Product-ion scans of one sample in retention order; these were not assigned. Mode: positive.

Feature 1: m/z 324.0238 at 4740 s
picco 121.0503: 7 / picco 123.0008: 11 / picco 179.0625: 9 / picco 194.1806: 19 / picco 210.1115: 8 / picco 248.1953: 7 / picco 263.1990: 12 / picco 264.2479: 43 /
picco 265.0595: 38 / picco 266.2982: 11 / picco 277.3331: 7 / picco 278.2309: 14 / picco 280.2439: 7 / picco 288.1823: 11 / picco 289.2635: 7 / picco 305.2520: 59 /
picco 306.3022: 100 / picco 307.2984: 16

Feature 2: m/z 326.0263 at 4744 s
picco 222.9935: 3 / picco 223.9780: 4 / picco 224.9787: 34 / picco 266.0052: 41 / picco 266.9892: 100

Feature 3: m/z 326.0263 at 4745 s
picco 126.1650: 12 / picco 132.1611: 9 / picco 139.0800: 11 / picco 152.0591: 12 / picco 183.1758: 17 / picco 195.2072: 24 / picco 248.3048: 12 / picco 266.0458: 100 /
picco 267.0694: 31 / picco 268.1037: 30 / picco 284.2723: 21 / picco 285.3437: 13 / picco 291.3549: 15 / picco 295.3403: 13 / picco 298.3669: 10 / picco 307.2921: 80 /
picco 308.3319: 96 / picco 309.3282: 21

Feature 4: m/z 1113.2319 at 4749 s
picco 283.1904: 49 / picco 321.2373: 53 / picco 746.6412: 65 / picco 788.7989: 52 / picco 837.8724: 42 / picco 838.8566: 57 / picco 925.0535: 52 / picco 976.5035: 37 /
picco 987.0405: 59 / picco 995.9727: 89 / picco 1005.2147: 58 / picco 1039.1302: 70 / picco 1053.1393: 57 / picco 1054.5819: 78 / picco 1069.6217: 57 / picco 1079.2302: 52 /
picco 1095.0566: 100 / picco 1096.3572: 80

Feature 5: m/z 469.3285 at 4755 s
picco 184.0893: 5 / picco 213.0503: 4 / picco 283.1208: 5 / picco 297.2051: 4 / picco 311.3675: 4 / picco 323.3445: 4 / picco 329.3192: 30 / picco 330.2953: 10 /
picco 375.2115: 5 / picco 407.7656: 4 / picco 409.2667: 48 / picco 410.3100: 21 / picco 411.3217: 7 / picco 427.4630: 8 / picco 433.5244: 5 / picco 439.5344: 22 /
picco 451.4009: 48 / picco 452.5221: 100

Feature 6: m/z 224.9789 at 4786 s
picco 107.1014: 3 / picco 121.1170: 3 / picco 127.0805: 2 / picco 137.0809: 9 / picco 151.1638: 3 / picco 155.1082: 3 / picco 160.9109: 6 / picco 165.0921: 18 /
picco 169.1584: 9 / picco 179.0505: 99 / picco 182.0563: 4 / picco 183.1275: 7 / picco 184.0001: 62 / picco 189.2239: 14 / picco 196.1583: 6 / picco 197.1283: 11 /
picco 207.1732: 100 / picco 208.0854: 6

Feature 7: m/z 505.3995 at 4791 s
picco 123.0949: 6 / picco 151.0983: 11 / picco 180.0950: 5 / picco 221.2601: 6 / picco 277.2592: 7 / picco 327.6655: 5 / picco 362.4160: 7 / picco 375.2797: 9 /
picco 389.4726: 5 / picco 416.3616: 10 / picco 420.3625: 6 / picco 444.4443: 9 / picco 445.4250: 41 / picco 447.2721: 7 / picco 459.5505: 12 / picco 464.2504: 5 /
picco 487.5847: 100 / picco 496.6781: 19

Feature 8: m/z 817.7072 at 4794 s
picco 183.9841: 100 / picco 185.0775: 27 / picco 186.1060: 8 / picco 719.2317: 3 / picco 729.7975: 3 / picco 739.6488: 2 / picco 757.7144: 2 / picco 759.8654: 2 /
picco 774.7165: 4 / picco 799.8046: 25

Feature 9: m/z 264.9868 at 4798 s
picco 132.1383: 2 / picco 181.0241: 2 / picco 207.0029: 5 / picco 221.9925: 8 / picco 222.9767: 100 / picco 223.9780: 74 / picco 224.9788: 29 / picco 247.2426: 2 /
picco 247.9709: 2 / picco 264.9867: 67

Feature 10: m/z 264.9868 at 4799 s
picco 123.1380: 11 / picco 132.0743: 97 / picco 133.0738: 100 / picco 146.0890: 7 / picco 147.0500: 11 / picco 151.1564: 8 / picco 163.1352: 10 / picco 177.1520: 8 /
picco 181.0741: 14 / picco 190.8233: 6 / picco 205.0773: 7 / picco 207.2310: 14 / picco 209.0481: 7 / picco 219.1675: 8 / picco 221.0331: 6 / picco 223.0540: 12 /
picco 247.1796: 76 / picco 248.2671: 7

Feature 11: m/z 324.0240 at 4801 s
picco 97.0544: 11 / picco 107.9559: 9 / picco 154.1958: 10 / picco 164.1098: 8 / picco 178.9702: 13 / picco 226.2198: 13 / picco 239.1768: 9 / picco 255.2201: 9 /
picco 264.1256: 52 / picco 265.1518: 38 / picco 281.3220: 8 / picco 282.2979: 29 / picco 292.1991: 8 / picco 296.3324: 10 / picco 305.3018: 74 / picco 306.3307: 100 /
picco 307.3406: 40 / picco 308.9355: 8

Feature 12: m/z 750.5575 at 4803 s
picco 184.0651: 52 / picco 185.0693: 13 / picco 361.2913: 32 / picco 364.3949: 28 / picco 365.2949: 30 / picco 387.4590: 45 / picco 390.3440: 88 / picco 392.3447: 13 /
picco 507.4775: 12 / picco 580.9305: 12 / picco 609.7189: 29 / picco 626.7098: 100 / picco 652.7324: 12 / picco 663.7420: 13 / picco 691.9028: 13 / picco 714.7852: 13 /
picco 731.8554: 17 / picco 732.6294: 49

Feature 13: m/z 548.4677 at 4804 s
picco 304.2800: 8 / picco 305.2752: 15 / picco 362.2931: 7 / picco 418.3740: 12 / picco 419.4336: 9 / picco 464.4497: 11 / picco 466.3587: 8 / picco 475.4735: 100 /
picco 488.5913: 19 / picco 489.3938: 15 / picco 490.3944: 14 / picco 505.9370: 7 / picco 513.4232: 10 / picco 517.9703: 7 / picco 530.0193: 12 / picco 530.7119: 49 /
picco 531.5198: 68 / picco 532.1798: 8

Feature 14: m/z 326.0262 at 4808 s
picco 183.2165: 25 / picco 196.1495: 16 / picco 197.0232: 12 / picco 200.0356: 14 / picco 213.2416: 18 / picco 226.0857: 14 / picco 262.1640: 13 / picco 265.1041: 16 /
picco 266.0030: 100 / picco 267.0396: 51 / picco 268.2357: 54 / picco 282.2800: 16 / picco 284.3040: 32 / picco 290.2618: 26 / picco 299.2594: 14 / picco 307.3368: 55 /
picco 308.2748: 82 / picco 309.2849: 29

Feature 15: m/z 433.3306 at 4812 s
picco 85.0380: 51 / picco 99.0999: 30 / picco 127.0175: 63 / picco 141.0475: 98 / picco 149.0556: 39 / picco 271.1779: 8 / picco 275.1326: 100 / picco 289.1535: 99 /
picco 293.0967: 49 / picco 307.3492: 28 / picco 320.9763: 44 / picco 322.9162: 44 / picco 359.1790: 8 / picco 373.3762: 9 / picco 375.2784: 14 / picco 387.1961: 8 /
picco 415.3660: 60 / picco 416.3735: 33

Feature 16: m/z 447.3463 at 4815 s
picco 85.1192: 24 / picco 98.9938: 18 / picco 141.0253: 85 / picco 148.9193: 9 / picco 289.1099: 100 / picco 307.1798: 41 / picco 429.4492: 4 / picco 430.9579: 3

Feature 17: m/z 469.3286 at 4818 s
picco 243.1076: 5 / picco 259.1580: 6 / picco 329.2635: 71 / picco 330.1867: 17 / picco 339.4196: 6 / picco 371.6946: 5 / picco 387.3419: 9 / picco 394.3530: 6 /
picco 409.3467: 61 / picco 410.3906: 30 / picco 411.3685: 36 / picco 426.2195: 7 / picco 430.6642: 17 / picco 439.7165: 14 / picco 450.3922: 5 / picco 451.4954: 67 /
picco 452.4254: 100 / picco 460.7320: 21

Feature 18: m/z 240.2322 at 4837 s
picco 86.0698: 25 / picco 138.8909: 6 / picco 150.1682: 14 / picco 152.8745: 5 / picco 157.9386: 2 / picco 163.0938: 4 / picco 167.1205: 3 / picco 180.8298: 100 /
picco 181.9642: 60 / picco 198.2188: 17 / picco 199.0184: 2 / picco 200.1116: 9 / picco 212.2007: 5 / picco 222.2250: 35 / picco 223.2632: 17 / picco 235.1890: 4

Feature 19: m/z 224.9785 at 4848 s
picco 111.0329: 6 / picco 131.0748: 7 / picco 149.1144: 10 / picco 163.9857: 7 / picco 165.0637: 56 / picco 168.1957: 12 / picco 169.0382: 5 / picco 179.1375: 100 /
picco 181.8579: 20 / picco 183.1999: 29 / picco 184.1184: 68 / picco 189.2204: 6 / picco 192.2278: 13 / picco 193.2119: 24 / picco 197.1666: 9 / picco 207.2057: 95 /
picco 208.1389: 18 / picco 208.9632: 6

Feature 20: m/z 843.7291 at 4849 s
picco 183.9747: 100 / picco 576.6484: 2 / picco 615.4473: 3 / picco 758.7991: 2 / picco 783.8497: 5 / picco 784.7537: 4 / picco 785.9630: 3 / picco 808.0666: 3 /
picco 825.9374: 35 / picco 827.2545: 3

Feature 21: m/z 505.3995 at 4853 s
picco 235.2420: 13 / picco 307.2791: 7 / picco 375.4319: 7 / picco 393.4328: 6 / picco 394.1727: 6 / picco 416.9355: 11 / picco 445.2751: 21 / picco 459.3879: 14 /
picco 462.5212: 6 / picco 463.4364: 7 / picco 469.4548: 10 / picco 470.3733: 6 / picco 477.8582: 6 / picco 487.5228: 100 / picco 488.3672: 17 / picco 489.1966: 9 /
picco 496.1038: 7 / picco 497.0037: 23

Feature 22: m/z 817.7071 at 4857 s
picco 184.0112: 100 / picco 185.1014: 24 / picco 186.1124: 8 / picco 687.6365: 2 / picco 757.9137: 3 / picco 758.8112: 3 / picco 759.6166: 2 / picco 799.8196: 33 /
picco 800.7509: 2

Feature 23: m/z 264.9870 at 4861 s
picco 132.1381: 2 / picco 133.1414: 2 / picco 207.0033: 6 / picco 221.9928: 9 / picco 222.9768: 100 / picco 223.9781: 71 / picco 224.9789: 28 / picco 247.9714: 3 /
picco 264.9868: 66

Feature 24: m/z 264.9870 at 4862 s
picco 81.0502: 5 / picco 85.0583: 5 / picco 96.9506: 9 / picco 100.0364: 7 / picco 121.1024: 7 / picco 132.0764: 68 / picco 133.0880: 81 / picco 149.0938: 10 /
picco 165.1742: 9 / picco 205.1880: 12 / picco 207.0764: 14 / picco 220.1620: 7 / picco 222.0955: 7 / picco 223.2638: 12 / picco 229.1531: 5 / picco 246.0649: 5 /
picco 247.2054: 100 / picco 248.2584: 5

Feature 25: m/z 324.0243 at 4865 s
picco 179.0426: 20 / picco 181.0946: 11 / picco 193.1723: 8 / picco 205.2162: 9 / picco 208.9151: 11 / picco 210.0005: 25 / picco 221.1757: 18 / picco 222.2076: 13 /
picco 235.1832: 12 / picco 264.1930: 100 / picco 266.1404: 29 / picco 268.2601: 14 / picco 282.1514: 10 / picco 283.1288: 9 / picco 288.3000: 25 / picco 305.3133: 52 /
picco 306.3765: 88 / picco 307.2350: 29

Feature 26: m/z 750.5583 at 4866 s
picco 184.1002: 78 / picco 185.0486: 24 / picco 361.3115: 30 / picco 364.3780: 65 / picco 366.3003: 9 / picco 387.4084: 8 / picco 390.3672: 61 / picco 392.3458: 19 /
picco 590.8732: 8 / picco 609.7078: 14 / picco 611.2668: 9 / picco 626.8281: 100 / picco 630.7711: 8 / picco 648.7344: 13 / picco 690.6950: 11 / picco 707.7647: 11 /
picco 718.6807: 9 / picco 732.7897: 71

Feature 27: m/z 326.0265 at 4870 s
picco 222.9931: 3 / picco 223.9781: 5 / picco 224.9787: 34 / picco 266.0052: 40 / picco 266.9892: 100

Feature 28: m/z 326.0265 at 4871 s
picco 81.9234: 6 / picco 115.0519: 6 / picco 182.0777: 4 / picco 220.2332: 4 / picco 226.2509: 6 / picco 238.0834: 5 / picco 263.1754: 22 / picco 265.2941: 22 /
picco 266.1298: 100 / picco 267.1929: 51 / picco 268.1751: 17 / picco 269.3200: 15 / picco 271.2403: 4 / picco 282.9153: 40 / picco 284.2184: 8 / picco 307.3304: 11 /
picco 309.3356: 29 / picco 316.7525: 4

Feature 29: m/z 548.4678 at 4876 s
picco 199.1882: 7 / picco 264.2664: 7 / picco 270.2307: 7 / picco 305.2096: 20 / picco 306.2306: 13 / picco 416.6903: 7 / picco 417.7562: 9 / picco 419.4497: 10 /
picco 475.3577: 100 / picco 488.4465: 12 / picco 489.3705: 25 / picco 490.4155: 10 / picco 510.0620: 6 / picco 512.4850: 12 / picco 513.4719: 7 / picco 530.6782: 68 /
picco 531.6755: 51 / picco 540.2209: 18

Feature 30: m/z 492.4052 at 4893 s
picco 160.9855: 7 / picco 191.0387: 6 / picco 192.9662: 8 / picco 264.2259: 11 / picco 282.0587: 8 / picco 292.1076: 10 / picco 338.2498: 9 / picco 418.4077: 12 /
picco 431.3192: 8 / picco 432.4403: 14 / picco 434.3043: 24 / picco 446.2970: 13 / picco 447.4107: 56 / picco 458.4446: 8 / picco 473.3268: 7 / picco 474.4715: 100 /
picco 475.5081: 26 / picco 483.7441: 11

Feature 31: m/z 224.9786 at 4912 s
picco 98.0574: 6 / picco 124.0896: 6 / picco 129.0980: 5 / picco 131.1246: 5 / picco 149.1844: 5 / picco 155.0867: 13 / picco 161.0439: 6 / picco 165.0522: 36 /
picco 166.0579: 2 / picco 179.1613: 100 / picco 179.8109: 3 / picco 183.1383: 14 / picco 184.0000: 21 / picco 197.0909: 39 / picco 202.1568: 3 / picco 206.1628: 6 /
picco 207.1750: 88 / picco 208.1463: 26

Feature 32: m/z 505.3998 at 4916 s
picco 235.2980: 10 / picco 245.1534: 7 / picco 307.3456: 7 / picco 311.2589: 12 / picco 353.2561: 7 / picco 388.2166: 14 / picco 413.4698: 13 / picco 417.4695: 9 /
picco 431.4042: 23 / picco 442.3738: 19 / picco 445.8107: 21 / picco 447.2633: 10 / picco 460.3139: 11 / picco 463.5018: 16 / picco 469.4811: 15 / picco 477.5056: 11 /
picco 487.5573: 100 / picco 488.5370: 16

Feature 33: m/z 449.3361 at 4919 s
picco 87.1182: 8 / picco 141.0021: 46 / picco 142.1169: 35 / picco 143.1407: 7 / picco 179.1076: 8 / picco 289.2219: 14 / picco 290.2662: 49 / picco 291.2249: 46 /
picco 309.2416: 13 / picco 351.3073: 9 / picco 389.3736: 28 / picco 391.3654: 25 / picco 393.3545: 17 / picco 421.4616: 7 / picco 431.3789: 100 / picco 432.2622: 16 /
picco 433.3991: 11 / picco 440.0262: 14

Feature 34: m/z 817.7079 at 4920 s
picco 183.9697: 100 / picco 185.0733: 23 / picco 186.0280: 9 / picco 515.5703: 2 / picco 533.3683: 2 / picco 758.3538: 13 / picco 759.4643: 6 / picco 775.1783: 3 /
picco 798.6924: 3 / picco 799.8002: 30 / picco 800.9532: 4

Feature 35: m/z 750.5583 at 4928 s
picco 184.0704: 51 / picco 185.0276: 30 / picco 186.1233: 14 / picco 361.2650: 18 / picco 364.2062: 36 / picco 390.3549: 54 / picco 495.6831: 12 / picco 512.5037: 20 /
picco 609.7129: 32 / picco 626.6685: 44 / picco 663.6605: 19 / picco 673.7677: 21 / picco 692.6794: 13 / picco 707.6792: 16 / picco 714.8278: 29 / picco 715.6872: 28 /
picco 732.0186: 16 / picco 732.7343: 100

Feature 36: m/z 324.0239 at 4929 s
picco 123.1072: 15 / picco 166.0378: 10 / picco 169.2193: 12 / picco 170.1970: 8 / picco 191.1438: 14 / picco 195.1775: 10 / picco 210.0441: 17 / picco 228.1363: 9 /
picco 239.1768: 11 / picco 261.2580: 11 / picco 264.1144: 39 / picco 265.2397: 28 / picco 266.7301: 24 / picco 287.2554: 17 / picco 296.0120: 22 / picco 305.1873: 44 /
picco 306.3509: 100 / picco 307.2784: 46

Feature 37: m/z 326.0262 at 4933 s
picco 137.0784: 9 / picco 140.1005: 12 / picco 142.9272: 22 / picco 183.2220: 20 / picco 201.0992: 10 / picco 224.1196: 16 / picco 265.1971: 18 / picco 266.0216: 72 /
picco 267.0652: 55 / picco 268.0949: 26 / picco 269.3215: 19 / picco 273.2333: 19 / picco 281.1200: 19 / picco 284.2673: 28 / picco 298.2126: 24 / picco 307.2757: 32 /
picco 308.2958: 100 / picco 309.2778: 96

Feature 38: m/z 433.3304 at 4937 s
picco 99.0561: 16 / picco 127.0673: 56 / picco 141.0699: 70 / picco 148.9830: 22 / picco 210.9811: 8 / picco 275.1234: 100 / picco 289.0905: 82 / picco 293.2742: 35 /
picco 307.2857: 35 / picco 319.0341: 9 / picco 321.0733: 52 / picco 323.0630: 27 / picco 348.0735: 8 / picco 373.2587: 17 / picco 375.2863: 27 / picco 415.4616: 53 /
picco 416.3944: 65 / picco 425.1557: 8

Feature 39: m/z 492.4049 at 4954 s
picco 191.1851: 9 / picco 229.1126: 9 / picco 270.2494: 20 / picco 372.3340: 11 / picco 377.9345: 8 / picco 392.9252: 17 / picco 407.2299: 18 / picco 429.3912: 13 /
picco 430.9724: 12 / picco 432.4738: 13 / picco 433.5126: 10 / picco 436.4330: 15 / picco 446.2816: 11 / picco 447.4425: 100 / picco 471.4466: 11 / picco 475.4719: 93 /
picco 476.4506: 11 / picco 484.2808: 45

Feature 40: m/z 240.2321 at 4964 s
picco 86.0870: 29 / picco 100.1147: 19 / picco 126.1122: 7 / picco 136.1496: 7 / picco 138.1320: 9 / picco 141.1552: 5 / picco 142.1472: 9 / picco 180.0715: 37 /
picco 180.9863: 100 / picco 182.0005: 93 / picco 183.0819: 6 / picco 193.1605: 10 / picco 194.1478: 18 / picco 196.1660: 16 / picco 197.0572: 14 / picco 198.2164: 9 /
picco 222.1606: 96 / picco 223.1813: 67

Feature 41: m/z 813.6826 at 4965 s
picco 183.9942: 100 / picco 185.0329: 3 / picco 558.6589: 3 / picco 571.5021: 2 / picco 629.8964: 2 / picco 630.5882: 4 / picco 728.6355: 4 / picco 729.7721: 3 /
picco 753.5502: 6 / picco 754.7020: 10 / picco 795.8123: 23 / picco 796.6573: 3

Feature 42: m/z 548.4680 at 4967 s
picco 305.2394: 24 / picco 306.2953: 21 / picco 362.3106: 9 / picco 406.3514: 11 / picco 456.4359: 13 / picco 474.5458: 12 / picco 485.5744: 14 / picco 487.1863: 11 /
picco 488.3752: 18 / picco 489.5530: 21 / picco 490.4307: 20 / picco 520.5922: 17 / picco 530.6458: 100 / picco 531.5215: 73 / picco 532.4736: 10 / picco 539.7534: 48 /
picco 540.5519: 10 / picco 541.2888: 9

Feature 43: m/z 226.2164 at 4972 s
picco 98.1347: 8 / picco 123.1591: 3 / picco 124.1437: 14 / picco 140.0698: 9 / picco 149.0945: 5 / picco 153.1962: 7 / picco 154.0883: 8 / picco 163.1562: 3 /
picco 166.1976: 100 / picco 167.1066: 78 / picco 169.0237: 3 / picco 173.1695: 12 / picco 180.2120: 13 / picco 184.1470: 25 / picco 185.1068: 17 / picco 198.1170: 5 /
picco 208.2139: 92

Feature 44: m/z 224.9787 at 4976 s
picco 100.9956: 3 / picco 119.0256: 4 / picco 121.1132: 5 / picco 127.0830: 9 / picco 147.1834: 2 / picco 161.1755: 18 / picco 165.0461: 4 / picco 167.1659: 17 /
picco 168.1631: 3 / picco 179.0628: 82 / picco 181.0360: 5 / picco 182.0275: 11 / picco 184.0714: 14 / picco 197.1072: 18 / picco 202.0132: 3 / picco 207.1060: 100 /
picco 208.1599: 6 / picco 209.1893: 4

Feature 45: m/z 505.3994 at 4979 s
picco 111.0882: 7 / picco 179.1616: 8 / picco 193.1758: 6 / picco 283.1261: 12 / picco 332.3102: 6 / picco 349.4279: 8 / picco 355.3474: 6 / picco 391.4391: 6 /
picco 443.3455: 13 / picco 445.2459: 36 / picco 447.4052: 31 / picco 469.4663: 20 / picco 470.3773: 8 / picco 487.4923: 100 / picco 488.6938: 38 / picco 489.4885: 8 /
picco 496.4199: 24 / picco 497.0525: 10

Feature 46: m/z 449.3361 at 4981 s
picco 85.0234: 18 / picco 86.1200: 10 / picco 99.1101: 9 / picco 141.1256: 39 / picco 142.1246: 42 / picco 179.1738: 10 / picco 290.2523: 35 / picco 291.1908: 56 /
picco 308.2967: 20 / picco 309.2603: 26 / picco 318.9497: 8 / picco 387.4003: 10 / picco 389.3063: 16 / picco 391.1125: 24 / picco 405.3246: 12 / picco 413.3730: 12 /
picco 431.4012: 100 / picco 432.3942: 17

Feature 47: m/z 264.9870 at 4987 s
picco 207.0029: 5 / picco 221.9923: 9 / picco 222.9767: 100 / picco 223.9779: 71 / picco 224.9788: 29 / picco 247.9721: 3 / picco 264.9865: 71

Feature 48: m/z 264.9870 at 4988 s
picco 95.0558: 6 / picco 132.1598: 72 / picco 133.0832: 49 / picco 134.1194: 19 / picco 135.1714: 6 / picco 151.1665: 7 / picco 177.1850: 8 / picco 180.1287: 7 /
picco 181.0353: 7 / picco 207.0336: 6 / picco 219.1131: 16 / picco 221.1014: 6 / picco 223.1344: 18 / picco 229.1976: 8 / picco 237.1238: 6 / picco 246.2221: 8 /
picco 247.2177: 100 / picco 248.1996: 10

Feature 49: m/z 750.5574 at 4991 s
picco 184.0890: 100 / picco 185.0207: 55 / picco 341.0128: 29 / picco 359.3732: 28 / picco 361.2997: 21 / picco 364.3673: 61 / picco 365.3648: 40 / picco 390.3134: 97 /
picco 448.4152: 22 / picco 507.5880: 23 / picco 546.0781: 20 / picco 604.6827: 41 / picco 609.7385: 19 / picco 626.8105: 78 / picco 665.6769: 18 / picco 674.6157: 18 /
picco 732.8607: 75 / picco 733.9141: 20

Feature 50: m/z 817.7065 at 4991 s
picco 124.9996: 10 / picco 184.0731: 100 / picco 185.0768: 16 / picco 186.0776: 5

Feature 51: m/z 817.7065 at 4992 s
picco 184.0233: 100 / picco 185.0665: 23 / picco 186.0531: 6 / picco 609.0114: 3 / picco 647.6439: 2 / picco 663.7780: 3 / picco 676.6561: 2 / picco 757.7866: 6 /
picco 758.6833: 4 / picco 759.9698: 2 / picco 774.6452: 3 / picco 799.8676: 34 / picco 801.0655: 2

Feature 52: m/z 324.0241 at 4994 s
picco 107.9504: 8 / picco 155.0432: 11 / picco 179.1375: 14 / picco 195.2426: 9 / picco 221.1775: 6 / picco 239.2375: 20 / picco 263.2784: 15 / picco 264.1653: 48 /
picco 265.0955: 29 / picco 266.2959: 36 / picco 279.0569: 22 / picco 282.3466: 6 / picco 288.3297: 10 / picco 289.8870: 7 / picco 295.8974: 11 / picco 305.3577: 100 /
picco 307.2934: 39 / picco 310.1788: 5

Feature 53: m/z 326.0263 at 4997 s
picco 109.0639: 11 / picco 137.1729: 8 / picco 139.0331: 6 / picco 209.1159: 7 / picco 228.9713: 7 / picco 239.1945: 9 / picco 241.2136: 7 / picco 263.1556: 16 /
picco 265.0848: 19 / picco 266.1051: 100 / picco 267.1006: 27 / picco 268.1973: 17 / picco 280.3051: 16 / picco 284.2204: 24 / picco 290.2973: 24 / picco 291.2498: 9 /
picco 308.1660: 61 / picco 309.1778: 24

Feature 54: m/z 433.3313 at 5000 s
picco 96.9692: 5 / picco 98.9838: 100 / picco 102.9896: 5 / picco 110.0943: 6 / picco 138.0002: 6 / picco 149.0233: 57 / picco 237.9988: 5 / picco 266.8333: 5 /
picco 275.8139: 5 / picco 276.7755: 4 / picco 286.6910: 5 / picco 337.3253: 5 / picco 337.3380: 5 / picco 415.4875: 5

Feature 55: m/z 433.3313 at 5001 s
picco 85.0928: 27 / picco 99.0614: 14 / picco 127.0969: 41 / picco 141.0776: 56 / picco 149.1030: 27 / picco 210.9720: 8 / picco 275.1440: 100 / picco 289.1953: 70 /
picco 293.2702: 30 / picco 307.2951: 18 / picco 321.0652: 38 / picco 323.0468: 16 / picco 373.3717: 7 / picco 374.2213: 7 / picco 375.4265: 11 / picco 415.3773: 46 /
picco 416.4612: 36 / picco 425.3987: 8

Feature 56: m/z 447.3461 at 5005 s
picco 83.0005: 2 / picco 85.0107: 26 / picco 98.9955: 20 / picco 141.0181: 91 / picco 148.9359: 8 / picco 287.3170: 3 / picco 289.0488: 100 / picco 307.1195: 37 /
picco 429.4321: 4 / picco 431.0320: 5

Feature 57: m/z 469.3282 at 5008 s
picco 204.0866: 4 / picco 213.1969: 5 / picco 295.2638: 5 / picco 329.2655: 69 / picco 330.1938: 21 / picco 365.1719: 4 / picco 375.3897: 5 / picco 384.2186: 7 /
picco 409.3636: 62 / picco 410.3469: 13 / picco 411.4579: 24 / picco 425.8904: 5 / picco 427.4511: 7 / picco 433.4666: 16 / picco 439.8438: 25 / picco 450.5109: 7 /
picco 451.4761: 100 / picco 452.4731: 84

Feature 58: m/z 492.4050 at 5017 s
picco 228.1216: 12 / picco 292.3008: 14 / picco 294.2409: 14 / picco 307.2209: 30 / picco 407.3191: 31 / picco 407.9483: 12 / picco 414.2557: 13 / picco 418.3289: 19 /
picco 431.7674: 16 / picco 432.3878: 54 / picco 433.3769: 23 / picco 434.3082: 28 / picco 446.3259: 28 / picco 447.4700: 100 / picco 473.4466: 13 / picco 474.5175: 97 /
picco 475.4350: 69 / picco 483.8523: 45

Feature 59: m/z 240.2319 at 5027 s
picco 99.9983: 15 / picco 128.0969: 5 / picco 133.1607: 8 / picco 141.1339: 8 / picco 144.0620: 9 / picco 154.0645: 5 / picco 163.9630: 17 / picco 168.0992: 8 /
picco 180.1182: 41 / picco 181.1371: 100 / picco 182.0203: 92 / picco 194.2210: 21 / picco 196.1071: 7 / picco 198.1866: 15 / picco 200.0184: 12 / picco 204.1078: 4 /
picco 222.1523: 59 / picco 223.2589: 26

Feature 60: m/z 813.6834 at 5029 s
picco 183.9977: 100 / picco 465.3509: 2 / picco 557.6501: 3 / picco 644.9457: 3 / picco 672.9426: 2 / picco 728.7337: 6 / picco 753.7150: 5 / picco 754.6289: 9 /
picco 755.7576: 3 / picco 756.8907: 5 / picco 770.8156: 3 / picco 795.8094: 39 / picco 796.4117: 2

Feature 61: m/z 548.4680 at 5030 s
picco 264.7437: 7 / picco 305.2383: 14 / picco 306.2530: 13 / picco 361.3288: 7 / picco 366.1104: 6 / picco 417.3488: 8 / picco 418.3630: 17 / picco 471.3751: 11 /
picco 474.3397: 13 / picco 475.4694: 100 / picco 488.4122: 18 / picco 489.2070: 14 / picco 490.4584: 9 / picco 503.2799: 10 / picco 530.4292: 43 / picco 531.5569: 73 /
picco 539.6765: 7 / picco 540.5467: 10

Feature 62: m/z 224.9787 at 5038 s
picco 105.0332: 1 / picco 138.0004: 5 / picco 138.9842: 1 / picco 151.1218: 1 / picco 156.0106: 1 / picco 162.0010: 1 / picco 164.9218: 2 / picco 165.1013: 1 /
picco 165.1382: 1 / picco 166.9572: 11 / picco 179.0266: 4 / picco 183.1126: 3 / picco 184.9685: 1 / picco 196.9657: 2 / picco 207.1488: 1 / picco 207.1861: 1 /
picco 207.9747: 1 / picco 224.9787: 100

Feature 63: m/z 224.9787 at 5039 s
picco 100.0000: 4 / picco 109.1439: 6 / picco 123.0286: 18 / picco 123.9623: 9 / picco 137.1048: 12 / picco 151.1917: 7 / picco 165.1370: 14 / picco 178.9088: 67 /
picco 182.1366: 16 / picco 183.1377: 12 / picco 183.9837: 53 / picco 189.1432: 23 / picco 193.1344: 7 / picco 197.1683: 10 / picco 201.9364: 5 / picco 206.0400: 7 /
picco 207.1740: 100 / picco 208.2561: 14

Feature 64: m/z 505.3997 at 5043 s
picco 223.1055: 5 / picco 364.2656: 7 / picco 379.0942: 8 / picco 421.3255: 8 / picco 443.4572: 7 / picco 445.2776: 16 / picco 447.2514: 7 / picco 449.5433: 8 /
picco 462.3997: 6 / picco 463.1343: 6 / picco 469.4345: 9 / picco 470.3499: 8 / picco 477.3896: 5 / picco 486.5345: 11 / picco 487.5188: 100 / picco 488.3938: 10 /
picco 495.5362: 8 / picco 496.4328: 6

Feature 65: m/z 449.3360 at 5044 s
picco 86.0588: 15 / picco 141.0549: 94 / picco 142.1307: 40 / picco 179.0563: 10 / picco 233.0867: 10 / picco 289.1823: 30 / picco 290.3015: 55 / picco 291.2115: 65 /
picco 308.0170: 34 / picco 309.3165: 23 / picco 323.2896: 10 / picco 389.2442: 19 / picco 390.1814: 11 / picco 391.2389: 37 / picco 395.4163: 8 / picco 431.4432: 100 /
picco 432.3887: 24 / picco 433.1936: 15

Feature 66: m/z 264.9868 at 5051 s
picco 133.1415: 2 / picco 207.0023: 3 / picco 221.9923: 8 / picco 222.9767: 100 / picco 223.9779: 72 / picco 224.9787: 30 / picco 247.9719: 3 / picco 264.9865: 71

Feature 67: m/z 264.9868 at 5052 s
picco 128.0230: 4 / picco 132.0891: 100 / picco 133.1004: 78 / picco 149.1061: 8 / picco 151.1466: 7 / picco 173.1799: 8 / picco 181.1367: 3 / picco 203.1718: 18 /
picco 205.1864: 11 / picco 207.1274: 8 / picco 208.1930: 8 / picco 209.1677: 10 / picco 222.2022: 3 / picco 223.0898: 14 / picco 224.0583: 3 / picco 229.2104: 13 /
picco 237.2342: 13 / picco 247.2729: 80

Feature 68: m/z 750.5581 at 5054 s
picco 184.0535: 47 / picco 185.1428: 13 / picco 362.2416: 16 / picco 364.3174: 56 / picco 390.3402: 48 / picco 392.3109: 14 / picco 609.8106: 15 / picco 626.5572: 100 /
picco 627.5831: 15 / picco 652.7278: 17 / picco 662.7021: 14 / picco 666.4286: 12 / picco 676.6172: 15 / picco 690.6025: 14 / picco 707.6738: 18 / picco 711.5322: 13 /
picco 714.8085: 14 / picco 733.0007: 19

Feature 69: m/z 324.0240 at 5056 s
picco 179.0491: 11 / picco 179.9389: 9 / picco 189.9899: 13 / picco 193.0638: 21 / picco 194.0699: 11 / picco 207.0671: 13 / picco 227.2649: 7 / picco 232.2255: 15 /
picco 235.2815: 8 / picco 239.1729: 10 / picco 263.1109: 13 / picco 264.1237: 30 / picco 266.2292: 12 / picco 282.1046: 31 / picco 289.1927: 9 / picco 305.3025: 66 /
picco 306.2754: 100 / picco 307.2547: 43

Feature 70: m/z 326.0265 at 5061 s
picco 127.1398: 17 / picco 205.1741: 13 / picco 222.1118: 26 / picco 226.2599: 17 / picco 228.1057: 25 / picco 231.2861: 17 / picco 266.1100: 92 / picco 267.2111: 85 /
picco 268.1508: 27 / picco 270.1965: 18 / picco 273.2319: 25 / picco 282.0789: 17 / picco 284.2420: 28 / picco 291.3496: 13 / picco 307.2734: 28 / picco 308.2714: 100 /
picco 309.2806: 49 / picco 316.8288: 12

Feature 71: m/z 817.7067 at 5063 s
picco 183.9901: 100 / picco 185.0663: 22 / picco 186.0650: 7 / picco 561.5717: 3 / picco 654.7499: 3 / picco 686.5399: 2 / picco 714.7708: 2 / picco 743.7386: 3 /
picco 757.6691: 12 / picco 758.8521: 14 / picco 759.7182: 2 / picco 775.5735: 3 / picco 781.9661: 3 / picco 782.7883: 6 / picco 799.9009: 37 / picco 800.7761: 10 /
picco 801.8289: 4 / picco 809.1362: 3

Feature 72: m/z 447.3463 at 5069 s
picco 85.0549: 23 / picco 99.0215: 20 / picco 141.0527: 85 / picco 148.9053: 8 / picco 167.0159: 2 / picco 288.0144: 5 / picco 289.1040: 100 / picco 307.1658: 34 /
picco 429.4220: 2 / picco 431.2095: 4

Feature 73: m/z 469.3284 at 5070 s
picco 170.9816: 15 / picco 223.1868: 7 / picco 253.2833: 6 / picco 271.2708: 6 / picco 313.3850: 6 / picco 329.3107: 99 / picco 330.2059: 14 / picco 361.2697: 6 /
picco 385.3652: 5 / picco 405.1185: 7 / picco 409.4096: 31 / picco 410.3142: 18 / picco 411.3537: 19 / picco 430.3871: 5 / picco 434.4724: 7 / picco 451.2961: 100 /
picco 452.4362: 92 / picco 459.3241: 8

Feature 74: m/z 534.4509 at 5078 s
picco 204.2478: 16 / picco 228.0102: 12 / picco 249.3020: 10 / picco 312.3544: 13 / picco 326.0734: 12 / picco 368.3588: 10 / picco 389.4464: 13 / picco 422.7121: 13 /
picco 446.7936: 11 / picco 474.4959: 57 / picco 476.5043: 19 / picco 494.1103: 10 / picco 498.5477: 13 / picco 499.5735: 10 / picco 506.6954: 11 / picco 515.6133: 17 /
picco 516.5495: 100 / picco 517.5104: 68

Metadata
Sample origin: Homo sapiens
MS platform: LTQ Orbitrap Velos
Study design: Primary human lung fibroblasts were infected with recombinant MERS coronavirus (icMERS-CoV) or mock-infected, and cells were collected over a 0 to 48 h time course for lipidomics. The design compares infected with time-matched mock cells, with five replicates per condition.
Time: 48 h
Treatment: icMERS-CoV infection
Method: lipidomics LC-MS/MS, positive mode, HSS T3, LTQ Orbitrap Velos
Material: primary lung fibroblasts
Study: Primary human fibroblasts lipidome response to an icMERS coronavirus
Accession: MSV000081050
